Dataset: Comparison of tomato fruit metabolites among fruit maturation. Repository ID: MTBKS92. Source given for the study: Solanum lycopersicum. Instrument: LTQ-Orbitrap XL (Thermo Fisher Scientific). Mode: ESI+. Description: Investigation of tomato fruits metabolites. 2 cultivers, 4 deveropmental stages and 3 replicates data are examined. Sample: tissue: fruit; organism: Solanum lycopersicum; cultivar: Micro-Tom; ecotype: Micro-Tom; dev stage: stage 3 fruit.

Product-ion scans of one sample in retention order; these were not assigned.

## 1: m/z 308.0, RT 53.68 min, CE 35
-----
[307.6,999]
[299.0,1]
[291.0,1]
[289.8,2]
[287.1,1]
[279.7,1]
[277.7,1]
[276.9,1]
[266.8,1]
[227.2,1]
[213.9,1]
[209.9,1]
[180.8,1]
[130.8,1]
[110.8,1]
[96.9,1]
-----

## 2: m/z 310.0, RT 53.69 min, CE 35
-----
[309.7,999]
[292.8,1]
[291.8,2]
[290.7,1]
[289.9,1]
[289.0,1]
[282.0,1]
[268.8,1]
[251.9,1]
[222.1,1]
[200.1,1]
[157.8,1]
-----

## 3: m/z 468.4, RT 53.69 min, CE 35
-----
[450.8,999]
[282.7,192]
-----

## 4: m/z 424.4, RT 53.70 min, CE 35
-----
[406.7,999]
[238.9,52]
-----

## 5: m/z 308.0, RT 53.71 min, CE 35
-----
[307.6,999]
[297.7,1]
[289.8,1]
[279.8,1]
[272.8,1]
[266.7,1]
[265.8,2]
[242.8,1]
[237.9,1]
[233.9,1]
[222.8,1]
[219.8,1]
[197.0,1]
[153.2,1]
[115.9,1]
-----

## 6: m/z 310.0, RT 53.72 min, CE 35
-----
[309.6,999]
[300.3,1]
[293.0,1]
[291.9,1]
[291.2,1]
[289.3,1]
[282.0,1]
[273.0,1]
[267.0,1]
[264.8,1]
[263.7,1]
[251.8,1]
[249.8,1]
[238.8,1]
[237.9,1]
[221.9,1]
[214.8,1]
[128.9,1]
-----

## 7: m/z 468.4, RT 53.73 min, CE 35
-----
[450.7,999]
[282.8,188]
-----

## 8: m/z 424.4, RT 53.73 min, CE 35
-----
[406.7,999]
[238.9,45]
-----

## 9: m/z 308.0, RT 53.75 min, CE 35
-----
[307.6,999]
[302.4,1]
[300.4,1]
[289.7,1]
[284.8,1]
[279.8,1]
[277.7,1]
[266.9,1]
[250.0,1]
[198.8,1]
-----

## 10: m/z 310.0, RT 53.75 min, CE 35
-----
[309.7,999]
[293.0,1]
[292.2,1]
[282.7,1]
[281.7,1]
[274.8,1]
[268.7,1]
[266.9,1]
[265.8,1]
[265.1,1]
[263.1,1]
[254.0,1]
[252.0,1]
[249.8,1]
[222.0,1]
[221.1,1]
[210.8,1]
-----

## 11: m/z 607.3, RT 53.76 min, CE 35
-----
[607.1,999]
-----

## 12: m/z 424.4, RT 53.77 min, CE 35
-----
[406.7,999]
[238.8,44]
-----

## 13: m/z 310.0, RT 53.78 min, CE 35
-----
[309.7,999]
-----

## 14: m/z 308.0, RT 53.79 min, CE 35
-----
[307.7,999]
-----

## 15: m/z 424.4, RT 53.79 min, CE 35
-----
[406.8,999]
[238.8,45]
-----

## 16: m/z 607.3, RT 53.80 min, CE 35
-----
[607.0,999]
-----

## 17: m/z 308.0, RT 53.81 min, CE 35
-----
[307.6,999]
[291.3,1]
[287.2,1]
[280.8,1]
[279.7,1]
[272.1,1]
[266.9,1]
[197.8,1]
-----

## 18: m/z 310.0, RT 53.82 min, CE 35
-----
[309.6,999]
[292.8,1]
[291.9,2]
[289.8,1]
[289.0,1]
[281.7,1]
[280.2,1]
[275.7,1]
[265.7,1]
[264.8,1]
[263.9,1]
[261.9,1]
[261.0,1]
[251.8,1]
[249.8,1]
[227.0,1]
[209.2,1]
[178.8,1]
[154.9,1]
[133.9,1]
-----

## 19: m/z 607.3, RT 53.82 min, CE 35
-----
[607.0,999]
-----

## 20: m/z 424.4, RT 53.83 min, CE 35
-----
[406.7,999]
[238.9,33]
-----

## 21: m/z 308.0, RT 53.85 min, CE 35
-----
[307.7,999]
-----

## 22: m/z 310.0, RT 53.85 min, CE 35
-----
[309.7,999]
[300.4,1]
[292.8,1]
[291.8,1]
[288.9,1]
[281.8,1]
[264.0,1]
[262.9,1]
[251.9,1]
[236.9,1]
[192.9,1]
-----

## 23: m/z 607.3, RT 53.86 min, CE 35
-----
[607.0,999]
-----

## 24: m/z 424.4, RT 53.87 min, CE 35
-----
[406.7,999]
[238.9,44]
-----

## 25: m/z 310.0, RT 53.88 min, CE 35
-----
[309.6,999]
[301.9,1]
[292.9,2]
[291.9,1]
[289.2,2]
[283.9,1]
[281.9,1]
[280.9,1]
[273.8,1]
[251.9,1]
[249.8,1]
[241.9,1]
[236.8,1]
[196.8,1]
[195.8,1]
-----

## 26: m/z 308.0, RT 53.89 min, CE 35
-----
[307.7,999]
-----

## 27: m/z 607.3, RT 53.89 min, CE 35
-----
[607.0,999]
-----

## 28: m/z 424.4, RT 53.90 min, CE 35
-----
[406.7,999]
[238.9,48]
-----

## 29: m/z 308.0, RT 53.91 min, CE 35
-----
[307.7,999]
-----

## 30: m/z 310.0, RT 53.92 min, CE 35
-----
[309.6,999]
[300.8,1]
[293.0,1]
[291.8,1]
[290.8,1]
[274.8,1]
[273.7,1]
[263.8,1]
[251.8,1]
[245.7,1]
[234.2,1]
[167.0,1]
[152.9,1]
-----

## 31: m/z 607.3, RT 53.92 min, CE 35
-----
[607.0,999]
-----

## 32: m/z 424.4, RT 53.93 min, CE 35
-----
[406.7,999]
[238.9,46]
-----

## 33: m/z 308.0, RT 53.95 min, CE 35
-----
[307.6,999]
[291.8,1]
[289.2,1]
[266.9,1]
[265.8,4]
[122.9,1]
-----

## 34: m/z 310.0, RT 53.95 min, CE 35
-----
[309.6,999]
[301.0,1]
[292.9,1]
[291.8,3]
[281.8,1]
[263.9,1]
[253.8,1]
[251.9,1]
[249.8,1]
[246.8,1]
[219.8,1]
[123.0,1]
-----

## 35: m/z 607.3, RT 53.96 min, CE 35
-----
[607.0,999]
-----

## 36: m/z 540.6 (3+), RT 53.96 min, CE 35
-----
[736.3,198]
[534.7,999]
-----

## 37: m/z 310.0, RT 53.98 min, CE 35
-----
[309.7,999]
[293.0,1]
[291.9,3]
[290.9,1]
[281.9,1]
[280.0,1]
[274.9,1]
[273.3,1]
[263.7,1]
[251.9,1]
[250.0,1]
[241.9,1]
-----

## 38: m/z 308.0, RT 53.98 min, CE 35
-----
[307.7,999]
-----

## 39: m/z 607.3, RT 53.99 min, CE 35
-----
[607.1,999]
-----

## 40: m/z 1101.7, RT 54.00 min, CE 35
-----
[1085.2,62]
[1084.3,500]
[1074.2,38]
[1044.1,709]
[1043.3,68]
[989.3,37]
[971.1,54]
[893.0,233]
[892.1,186]
[860.3,50]
[835.2,36]
[746.1,41]
[666.0,999]
[665.0,706]
[648.0,200]
[647.0,134]
[608.0,32]
[607.0,33]
[485.9,126]
[485.0,64]
[338.8,45]
-----

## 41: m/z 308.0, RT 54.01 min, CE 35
-----
[307.7,999]
-----

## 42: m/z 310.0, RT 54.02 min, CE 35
-----
[309.6,999]
[301.8,1]
[293.0,1]
[292.0,1]
[291.3,2]
[289.9,1]
[289.1,1]
[282.7,1]
[281.8,1]
[264.0,1]
[252.0,1]
[250.2,1]
[236.1,1]
[196.8,1]
[185.0,1]
[137.9,1]
[115.9,1]
[100.9,1]
-----

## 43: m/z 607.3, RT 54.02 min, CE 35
-----
[607.0,999]
-----

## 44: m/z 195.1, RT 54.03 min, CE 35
-----
[133.0,999]
-----

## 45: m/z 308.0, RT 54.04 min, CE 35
-----
[307.7,999]
[287.8,1]
[279.7,1]
[262.1,1]
[255.0,1]
[247.9,1]
[234.9,1]
[185.2,1]
-----

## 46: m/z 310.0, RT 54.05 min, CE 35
-----
[309.6,999]
[301.1,1]
[297.2,1]
[292.8,1]
[291.8,2]
[288.9,1]
[286.2,1]
[282.8,1]
[281.7,1]
[273.8,1]
[268.8,1]
[266.3,1]
[253.2,1]
[249.9,1]
[238.9,1]
[197.8,1]
[195.8,1]
[155.0,1]
[141.0,1]
-----

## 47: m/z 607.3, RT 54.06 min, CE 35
-----
[607.0,999]
-----

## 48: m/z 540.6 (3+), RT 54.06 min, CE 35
-----
[736.2,196]
[534.7,999]
-----

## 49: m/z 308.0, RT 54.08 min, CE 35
-----
[307.7,999]
[295.7,1]
[289.7,1]
[279.8,1]
[271.8,1]
[267.2,1]
[265.7,4]
[184.8,1]
[163.9,1]
[155.0,1]
[125.0,1]
-----

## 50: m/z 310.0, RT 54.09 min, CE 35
-----
[309.6,999]
[293.0,1]
[292.1,2]
[291.1,1]
[282.8,1]
[268.8,1]
[256.8,1]
[252.9,1]
[250.0,1]
[241.9,1]
[169.9,1]
-----

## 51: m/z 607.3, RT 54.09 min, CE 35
-----
[607.0,999]
-----
